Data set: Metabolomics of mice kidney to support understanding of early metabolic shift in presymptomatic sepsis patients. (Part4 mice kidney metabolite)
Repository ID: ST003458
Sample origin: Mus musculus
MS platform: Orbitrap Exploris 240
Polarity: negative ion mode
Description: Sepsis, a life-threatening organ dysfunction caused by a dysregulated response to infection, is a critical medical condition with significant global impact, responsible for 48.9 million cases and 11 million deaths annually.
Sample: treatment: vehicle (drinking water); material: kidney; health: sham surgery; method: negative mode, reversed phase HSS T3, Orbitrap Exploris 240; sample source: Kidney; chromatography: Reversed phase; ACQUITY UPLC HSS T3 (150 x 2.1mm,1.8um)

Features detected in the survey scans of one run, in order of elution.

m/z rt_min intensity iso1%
508.291 6.45 3.8e5 23
586.307 6.45 3.3e5 32
518.320 6.45 2.2e5 -
955.962 6.45 1.8e5 114
527.320 6.45 1.6e5 -
360.178 6.45 1.6e5 -
460.191 6.45 1.5e5 -
382.175 6.45 1.5e5 -
407.143 6.45 1.2e5 -
438.073 6.45 1.1e5 -
346.198 6.45 1.0e5 -
778.933 6.45 9.8e4 69
785.935 6.45 7.5e4 79
472.315 6.45 6.4e4 -
158.082 6.46 5.1e5 -
367.013 6.46 4.2e5 -
331.036 6.46 3.4e5 -
765.932 6.46 3.3e5 91
278.125 6.46 2.8e5 -
213.964 6.46 2.7e5 -
270.093 6.46 2.2e5 -
356.984 6.46 1.5e5 -
369.009 6.46 1.3e5 -
321.007 6.46 1.2e5 -
536.237 6.46 1.1e5 -
882.456 6.46 1.0e5 -
361.138 6.46 7.4e4 -
788.935 6.46 6.9e4 90
393.075 6.46 6.9e4 -
383.047 6.46 6.6e4 -
684.832 6.47 2.9e5 63
543.279 6.47 2.0e5 25
314.209 6.47 1.8e5 -
330.204 6.47 1.7e5 -
389.223 6.47 1.6e5 -
332.125 6.47 1.2e5 -
346.112 6.47 1.0e5 -
392.183 6.47 9.3e4 -
358.981 6.47 9.1e4 -
692.327 6.47 8.8e4 -
167.035 6.47 8.4e4 -
919.456 6.47 7.6e4 -
465.185 6.48 2.3e5 -
390.134 6.48 1.4e5 -
163.040 6.48 9.8e4 -
616.330 6.48 9.4e4 -
343.096 6.48 9.0e4 -
848.918 6.48 8.3e4 -
332.165 6.49 5.4e5 15
388.094 6.49 3.7e5 -
898.501 6.49 3.4e5 43
586.271 6.49 3.1e5 26
508.255 6.49 2.7e5 -
357.214 6.49 1.7e5 -
518.283 6.49 1.7e5 37
378.065 6.49 1.6e5 -
890.977 6.49 1.5e5 97
446.158 6.49 1.3e5 -
472.278 6.49 1.1e5 -
230.103 6.49 1.0e5 -
429.199 6.49 7.7e4 -
428.252 6.49 7.4e4 -
505.307 6.50 2.7e5 -
375.171 6.50 1.6e5 -
396.022 6.50 1.5e5 -
487.195 6.50 1.1e5 -
584.303 6.51 4.6e5 24
644.305 6.51 3.8e5 35
406.050 6.51 3.5e5 -
533.306 6.51 3.0e5 -
375.120 6.51 2.3e5 -
681.840 6.51 2.2e5 80
620.279 6.51 1.8e5 -
698.297 6.51 1.3e5 -
271.166 6.51 1.1e5 -
531.229 6.51 9.6e4 -
953.616 6.51 7.8e4 -
453.213 6.51 7.3e4 -
371.266 6.51 6.7e4 -
525.276 6.52 5.1e5 25
151.040 6.52 3.2e5 -
216.124 6.52 2.5e5 -
366.116 6.52 1.4e5 -
307.130 6.52 1.3e5 -
714.240 6.52 1.0e5 -
318.110 6.52 9.0e4 -
146.961 6.52 8.2e4 -
423.205 6.52 6.9e4 -
385.246 6.53 4.7e5 21
743.911 6.53 4.1e5 100
398.034 6.53 3.5e5 -
377.133 6.53 3.1e5 -
499.239 6.53 3.0e5 21
649.393 6.53 2.1e5 36
363.065 6.53 2.0e5 -
809.894 6.53 2.0e5 97
663.321 6.53 1.9e5 79
421.223 6.53 1.6e5 -
331.128 6.53 1.6e5 -
364.188 6.53 1.5e5 19
